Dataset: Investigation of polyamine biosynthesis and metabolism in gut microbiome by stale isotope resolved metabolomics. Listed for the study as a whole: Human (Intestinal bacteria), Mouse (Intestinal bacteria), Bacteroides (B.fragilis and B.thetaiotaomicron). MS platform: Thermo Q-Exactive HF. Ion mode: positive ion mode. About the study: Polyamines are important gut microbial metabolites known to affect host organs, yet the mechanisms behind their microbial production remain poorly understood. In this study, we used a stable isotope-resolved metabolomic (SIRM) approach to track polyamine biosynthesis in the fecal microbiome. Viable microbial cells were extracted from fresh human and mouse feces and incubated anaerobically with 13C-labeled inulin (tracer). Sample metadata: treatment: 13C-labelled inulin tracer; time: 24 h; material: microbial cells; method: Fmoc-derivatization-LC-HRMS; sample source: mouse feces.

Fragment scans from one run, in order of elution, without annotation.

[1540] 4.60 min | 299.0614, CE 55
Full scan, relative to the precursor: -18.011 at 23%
58.0055; 5
73.0474; 53
91.0579; 100
102.9426; 6
142.8526; 5
223.0263; 6
224.0259; 6
225.0425; 10
226.0422; 10
227.0403; 10
229.0198; 6
266.9987; 50
267.9987; 50
268.9764; 4
268.9968; 78
283.0314; 44
284.0303; 45
285.0288; 46
299.0610; 26

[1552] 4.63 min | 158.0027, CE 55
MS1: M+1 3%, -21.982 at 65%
55.9352; 11
72.9377; 5
78.9976; 22
95.0493; 4
97.0079; 100
106.9921; 19
125.0025; 47

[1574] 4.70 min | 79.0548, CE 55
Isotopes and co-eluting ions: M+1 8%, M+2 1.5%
51.0238; 4
53.0394; 35
55.0186; 1
61.0114; 4
63.9985; 13
77.0391; 4
79.0548; 100

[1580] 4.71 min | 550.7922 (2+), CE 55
86.0968; 7
91.0546; 11
115.0867; 4
119.0490; 9
120.0808; 20
127.0865; 38
133.0607; 17
136.0755; 100
137.0789; 7
138.1273; 8
155.0812; 92
156.0847; 5
183.1489; 42
184.1529; 4
213.0863; 15
217.1333; 29
230.1134; 22
235.1432; 10
240.1705; 7
245.1280; 10
252.1331; 7
337.2222; 5

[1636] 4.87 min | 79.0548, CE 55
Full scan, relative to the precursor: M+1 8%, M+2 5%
50.0159; 2
51.0238; 4
53.0394; 33
55.0187; 1
61.0115; 3
63.9985; 11
77.0392; 5
79.0548; 100

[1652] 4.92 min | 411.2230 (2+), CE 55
70.0658; 100
71.0691; 4
72.0815; 6
84.0449; 30
102.0554; 4
127.0865; 6
169.1333; 16

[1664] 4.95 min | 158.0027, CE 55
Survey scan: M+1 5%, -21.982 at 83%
55.9352; 10
78.9976; 23
95.0495; 5
97.0079; 100
106.9921; 16
125.0025; 44

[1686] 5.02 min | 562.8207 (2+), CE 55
84.0449; 49
86.0969; 21
98.0603; 34
101.0712; 9
118.0863; 12
120.0808; 100
121.0842; 8
126.0550; 27
167.1175; 11
171.1491; 14
181.0967; 7
183.1127; 10
195.1126; 16
199.1076; 15
209.0923; 7
217.1332; 55
229.1181; 6
233.1651; 7
245.1279; 28
342.1805; 17
427.2683; 6
455.2645; 8

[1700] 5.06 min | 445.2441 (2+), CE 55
70.0658; 100
72.0814; 20
120.0809; 5
127.0865; 8
136.0756; 38
155.0813; 9
217.1333; 7
229.1543; 6

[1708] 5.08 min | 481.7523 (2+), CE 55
70.0658; 79
72.0814; 34
103.0545; 8
120.0809; 100
121.0841; 7
199.1074; 11
217.1332; 11
227.1020; 9

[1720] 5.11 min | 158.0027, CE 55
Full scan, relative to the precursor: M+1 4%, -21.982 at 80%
53.0395; 4
55.9352; 7
72.9377; 4
78.9976; 20
95.0496; 4
97.0080; 100
106.9921; 16
120.0234; 4
125.0025; 44

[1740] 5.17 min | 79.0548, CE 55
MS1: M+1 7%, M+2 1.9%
50.0160; 1
51.0238; 5
53.0395; 34
55.0187; 2
61.0115; 4
63.9985; 13
77.0391; 5
79.0548; 100

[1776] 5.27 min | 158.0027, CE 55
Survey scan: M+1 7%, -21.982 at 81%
55.9352; 7
78.9976; 19
95.0496; 6
97.0080; 100
106.9921; 18
120.0234; 4
125.0025; 43

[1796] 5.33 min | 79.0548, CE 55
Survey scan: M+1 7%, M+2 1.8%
51.0238; 3
53.0394; 36
55.0187; 2
61.0114; 4
63.9985; 14
77.0392; 5
79.0548; 100

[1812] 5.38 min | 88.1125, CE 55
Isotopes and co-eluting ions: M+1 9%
61.0292; 100
88.1126; 9

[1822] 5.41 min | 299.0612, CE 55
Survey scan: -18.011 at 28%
73.0474; 31
75.0443; 4
91.0579; 100
92.0573; 9
93.0545; 7
130.0648; 24
133.0641; 5
225.0218; 5
225.0424; 23
226.0434; 7
227.0399; 11
228.0210; 6
229.0004; 7
261.8793; 4
265.0195; 5
266.9989; 48
267.9983; 50
268.9963; 58
283.0279; 40
284.0312; 49
285.0289; 37
299.0618; 21

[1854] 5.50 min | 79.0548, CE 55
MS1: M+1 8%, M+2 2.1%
51.0238; 4
53.0394; 33
55.0187; 2
61.0114; 4
63.9985; 13
77.0392; 4
79.0548; 100

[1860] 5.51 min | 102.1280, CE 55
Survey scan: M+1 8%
55.0551; 8
57.0707; 7
58.0659; 9
59.0499; 15
60.0816; 9
60.9873; 8
61.0291; 5
69.0342; 10
73.0654; 69
74.0607; 17
74.0687; 10
74.0971; 23
78.9976; 23
97.0079; 100
102.1280; 97

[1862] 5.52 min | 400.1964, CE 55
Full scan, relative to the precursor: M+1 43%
60.0564; 8
70.0658; 15
71.0691; 6
72.0725; 8
73.0758; 19
178.0775; 39
179.0852; 100
180.0884; 38
181.0919; 19

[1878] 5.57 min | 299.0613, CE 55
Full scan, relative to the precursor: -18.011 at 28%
62.9902; 5
73.0474; 39
75.0447; 7
91.0578; 100
92.0568; 14
93.0545; 20
103.9644; 5
192.8359; 5
225.0430; 17
227.0402; 9
266.9988; 44
267.9991; 58
268.9958; 72
283.0301; 32
284.0307; 43
285.0285; 53
299.0608; 28

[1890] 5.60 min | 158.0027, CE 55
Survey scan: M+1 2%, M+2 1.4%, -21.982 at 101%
55.9352; 7
72.0450; 7
78.9976; 19
95.0495; 6
97.0079; 100
106.9921; 16
120.0236; 4
125.0025; 44

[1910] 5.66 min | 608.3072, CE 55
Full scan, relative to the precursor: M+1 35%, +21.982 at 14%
70.0658; 100
84.0813; 16
178.0775; 13
179.0853; 82
180.0886; 7
187.1076; 9

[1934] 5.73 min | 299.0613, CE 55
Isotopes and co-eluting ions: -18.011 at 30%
55.0550; 4
61.0110; 4
73.0474; 44
74.0466; 5
91.0578; 100
92.0572; 6
93.0548; 9
225.0422; 18
226.0428; 18
227.0405; 5
266.9983; 33
267.9989; 44
268.9963; 51
283.0299; 33
284.0320; 37
285.0295; 36
299.0617; 28

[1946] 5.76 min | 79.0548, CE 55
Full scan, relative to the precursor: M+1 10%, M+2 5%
51.0238; 4
53.0394; 36
55.0187; 2
61.0115; 5
63.9985; 16
77.0391; 5
79.0548; 100

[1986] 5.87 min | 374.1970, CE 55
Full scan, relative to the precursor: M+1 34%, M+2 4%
88.0946; 33
89.0980; 10
178.0775; 40
179.0853; 100
180.0885; 16

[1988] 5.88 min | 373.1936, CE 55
87.0914; 5
88.0947; 31
91.0578; 6
178.0776; 35
179.0854; 100
180.0886; 11

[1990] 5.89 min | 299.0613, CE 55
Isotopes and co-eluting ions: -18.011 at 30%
62.9906; 4
73.0475; 32
75.0447; 6
91.0578; 100
93.0549; 9
123.9763; 4
171.8678; 4
172.9911; 4
187.8806; 5
225.0427; 10
227.0397; 6
228.0215; 6
229.0196; 5
266.9980; 56
267.9993; 51
268.9969; 50
283.0300; 52
284.0301; 42
285.0284; 39
299.0620; 37

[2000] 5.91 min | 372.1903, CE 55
73.0475; 4
84.0813; 15
85.0844; 7
86.0880; 12
87.0913; 7
88.0946; 14
91.0578; 8
178.0775; 38
179.0852; 100
180.0884; 33
181.0919; 17

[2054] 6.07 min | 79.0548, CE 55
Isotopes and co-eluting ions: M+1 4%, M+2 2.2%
51.0238; 5
53.0395; 36
55.0187; 2
61.0114; 4
63.9985; 13
77.0392; 5
79.0548; 100

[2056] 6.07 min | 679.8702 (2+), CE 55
101.0712; 9
102.0552; 5
115.0867; 51
129.0658; 8
133.0606; 13
138.1279; 4
178.0775; 27
179.0853; 100
180.0887; 11
181.1333; 5
183.1491; 5
196.1442; 5
197.1282; 9
198.1233; 19
213.0866; 14
215.1386; 4
226.1183; 56
226.1511; 5
227.1221; 5
230.1131; 23
262.1584; 6
339.2021; 7

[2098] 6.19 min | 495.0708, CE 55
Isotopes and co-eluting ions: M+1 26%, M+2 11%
74.0243; 13
178.0776; 52
179.0853; 100
180.0888; 9

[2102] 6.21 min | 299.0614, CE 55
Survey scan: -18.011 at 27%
73.0474; 41
91.0578; 100
92.0571; 11
93.0548; 4
164.1363; 5
225.0421; 7
226.0428; 7
266.9987; 31
267.9991; 47
268.9966; 47
283.0303; 30
284.0303; 39
285.0281; 42
299.0614; 19

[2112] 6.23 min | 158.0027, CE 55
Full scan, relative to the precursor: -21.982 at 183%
53.0394; 5
55.9352; 6
78.9976; 17
95.0495; 8
97.0079; 100
106.9921; 13
125.0025; 44

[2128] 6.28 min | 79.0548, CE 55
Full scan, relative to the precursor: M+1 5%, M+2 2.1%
51.0238; 4
53.0394; 34
55.0187; 2
61.0114; 4
63.9985; 14
77.0392; 4
79.0548; 100

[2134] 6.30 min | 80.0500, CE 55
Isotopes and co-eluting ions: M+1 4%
51.0237; 1
53.0031; 1
53.0394; 14
54.0428; 1
61.0114; 1
63.9985; 3
65.0393; 1
66.0471; 1
77.0392; 1
80.0500; 100

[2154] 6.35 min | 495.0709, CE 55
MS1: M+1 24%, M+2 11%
74.0243; 15
178.0776; 52
179.0854; 100
180.0888; 9

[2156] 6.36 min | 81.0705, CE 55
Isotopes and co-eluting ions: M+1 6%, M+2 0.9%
53.0395; 16
65.0393; 4
79.0549; 71
81.0705; 100

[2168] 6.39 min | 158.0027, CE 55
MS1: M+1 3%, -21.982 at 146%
53.0395; 5
55.9352; 6
57.0707; 4
72.0452; 4
78.9976; 16
95.0496; 7
97.0080; 100
106.9922; 16
120.0237; 5
125.0025; 43

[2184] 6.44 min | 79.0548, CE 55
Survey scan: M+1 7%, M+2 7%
51.0238; 5
53.0395; 33
55.0187; 1
61.0115; 3
63.9986; 12
77.0393; 5
79.0549; 100

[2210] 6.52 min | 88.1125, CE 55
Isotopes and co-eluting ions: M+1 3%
61.0292; 100
72.0451; 4
88.1125; 12

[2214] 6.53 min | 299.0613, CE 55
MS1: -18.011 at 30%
73.0474; 35
91.0579; 100
92.0570; 9
93.0546; 11
105.0339; 10
128.0038; 5
225.0445; 8
226.0428; 7
227.0395; 6
266.9986; 34
267.9995; 55
268.9969; 58
270.7875; 5
283.0295; 38
284.0297; 42
285.0288; 34
287.7328; 5
299.0607; 34

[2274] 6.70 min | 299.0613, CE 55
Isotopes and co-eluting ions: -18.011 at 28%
62.8905; 4
73.0475; 48
91.0578; 100
93.0547; 8
130.9664; 4
146.1824; 4
150.1458; 4
194.0448; 5
223.0272; 5
225.0424; 6
226.0423; 7
227.0397; 6
247.2481; 4
266.9976; 30
267.9992; 42
268.9969; 60
283.0304; 30
284.0307; 29
285.0274; 41
299.0621; 25

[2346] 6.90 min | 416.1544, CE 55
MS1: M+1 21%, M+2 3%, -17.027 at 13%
73.0291; 100

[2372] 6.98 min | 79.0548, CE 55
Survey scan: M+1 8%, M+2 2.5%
51.0238; 4
53.0394; 32
55.0187; 2
61.0115; 4
63.9985; 14
77.0392; 5
79.0548; 100

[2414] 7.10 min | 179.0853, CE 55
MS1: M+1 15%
177.0692; 1
179.0852; 100

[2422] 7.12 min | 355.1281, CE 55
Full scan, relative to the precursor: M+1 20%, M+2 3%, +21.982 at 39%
72.0450; 40
73.0474; 6
91.0579; 20
100.0396; 100
178.0775; 27
179.0853; 47
180.0891; 4
268.9780; 4

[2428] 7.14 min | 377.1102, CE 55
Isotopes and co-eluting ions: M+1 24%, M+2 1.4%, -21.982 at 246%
178.0775; 47
179.0853; 100
180.0885; 10

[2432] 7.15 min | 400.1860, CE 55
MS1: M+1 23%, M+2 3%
70.0658; 9
72.0451; 27
100.0396; 100
178.0773; 13
179.0851; 37
180.0891; 8

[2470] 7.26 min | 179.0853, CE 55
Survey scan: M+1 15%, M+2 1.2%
177.0697; 2
179.0852; 100

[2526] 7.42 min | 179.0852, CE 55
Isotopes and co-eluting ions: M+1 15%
177.0695; 2
179.0852; 100

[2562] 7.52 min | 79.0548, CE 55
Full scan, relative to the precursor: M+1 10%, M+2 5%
51.0238; 4
53.0394; 36
55.0187; 2
61.0114; 5
63.9985; 15
77.0392; 5
79.0548; 100

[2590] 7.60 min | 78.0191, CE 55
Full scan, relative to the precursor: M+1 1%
51.0238; 24
53.0394; 100
61.0114; 15
63.9985; 45
78.0191; 46

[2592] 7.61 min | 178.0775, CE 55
55.0186; 2
73.0290; 3
78.0191; 2
101.0236; 2
178.0774; 100

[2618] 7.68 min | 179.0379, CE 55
177.0693; 100

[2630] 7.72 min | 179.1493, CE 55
152.0623; 31
177.0692; 100

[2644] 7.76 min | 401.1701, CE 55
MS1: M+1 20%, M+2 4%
57.9894; 18
61.9418; 14
125.1124; 15
129.0705; 15
178.0770; 34
179.0852; 100
338.1309; 19

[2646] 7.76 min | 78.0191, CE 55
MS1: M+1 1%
51.0238; 8
52.2927; 5
53.0394; 100
61.0113; 10
63.9985; 47
67.3829; 5
69.9120; 5
78.0191; 26

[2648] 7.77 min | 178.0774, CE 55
55.0187; 2
73.0290; 2
78.0191; 2
101.0236; 2
178.0775; 100

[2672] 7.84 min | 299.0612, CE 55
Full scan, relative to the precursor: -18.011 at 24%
58.0661; 5
62.0010; 4
73.0474; 39
73.9031; 4
91.0579; 100
93.0546; 8
173.8235; 5
178.0775; 26
179.0847; 34
180.0883; 5
226.0438; 7
227.0412; 10
228.0229; 6
230.9987; 6
266.9974; 39
267.9989; 52
268.9955; 64
283.0299; 31
284.0035; 5
284.0294; 36
285.0273; 44
299.0614; 28

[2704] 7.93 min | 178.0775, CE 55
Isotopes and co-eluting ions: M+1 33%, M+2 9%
176.0614; 1
178.0774; 100
